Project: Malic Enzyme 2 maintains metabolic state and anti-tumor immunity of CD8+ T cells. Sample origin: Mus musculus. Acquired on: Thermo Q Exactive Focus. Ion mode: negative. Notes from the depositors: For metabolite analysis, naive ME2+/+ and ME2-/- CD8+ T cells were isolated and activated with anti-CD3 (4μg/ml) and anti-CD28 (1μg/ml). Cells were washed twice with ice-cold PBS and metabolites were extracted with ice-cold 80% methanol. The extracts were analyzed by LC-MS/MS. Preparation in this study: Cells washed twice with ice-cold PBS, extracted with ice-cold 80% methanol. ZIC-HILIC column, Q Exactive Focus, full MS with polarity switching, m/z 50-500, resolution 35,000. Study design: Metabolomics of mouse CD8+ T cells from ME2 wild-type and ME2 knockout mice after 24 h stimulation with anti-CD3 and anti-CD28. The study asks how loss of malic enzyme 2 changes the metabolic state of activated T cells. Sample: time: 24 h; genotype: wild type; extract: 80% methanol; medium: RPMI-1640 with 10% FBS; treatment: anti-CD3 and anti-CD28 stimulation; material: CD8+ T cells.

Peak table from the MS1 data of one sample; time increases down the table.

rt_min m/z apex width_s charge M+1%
25.63 301.218 2.2e5 19 - -
25.63 283.254 2.2e5 10 - -
25.63 94.994 1.3e5 41 - -
25.65 199.171 1.2e6 11 - -
25.65 473.283 5.6e5 14 1 33
25.65 632.174 1.6e5 37 - -
25.65 305.216 1.6e5 5 - -
25.65 337.312 1.3e5 16 - -
25.65 255.961 1.3e5 16 - -
25.66 353.201 7.0e5 14 - -
25.66 365.268 3.7e5 16 - -
25.66 275.169 3.0e5 15 - -
25.66 277.218 2.6e5 16 - -
25.66 297.280 1.8e5 15 - -
25.66 421.300 1.5e5 10 - -
25.66 298.157 1.5e5 11 - -
25.68 269.249 1.4e6 7 1 19
25.68 337.206 1.2e6 6 1 19
25.68 253.218 1.1e6 13 1 18
25.68 303.200 1.0e6 7 1 23
25.68 351.221 6.5e5 6 1 24
25.68 96.970 6.1e5 46 - -
25.68 337.236 5.6e5 6 - -
25.68 397.227 4.7e5 13 - -
25.68 321.211 4.6e5 12 1 34
25.68 381.232 4.3e5 10 1 35
25.68 374.895 3.7e5 6 - -
25.68 299.260 3.6e5 16 1 33
25.68 441.254 3.0e5 11 - -
25.68 267.233 2.9e5 6 - -
25.68 335.052 2.7e5 5 - -
25.68 425.258 2.5e5 5 - -
25.68 375.258 2.2e5 6 - -
25.68 226.951 1.9e5 15 - -
25.68 393.268 1.7e5 5 - -
25.68 289.087 1.6e5 12 - -
25.68 349.243 1.5e5 25 - -
25.68 323.169 1.4e5 5 - -
25.68 175.043 1.3e5 26 - -
25.68 391.909 1.2e5 29 - -
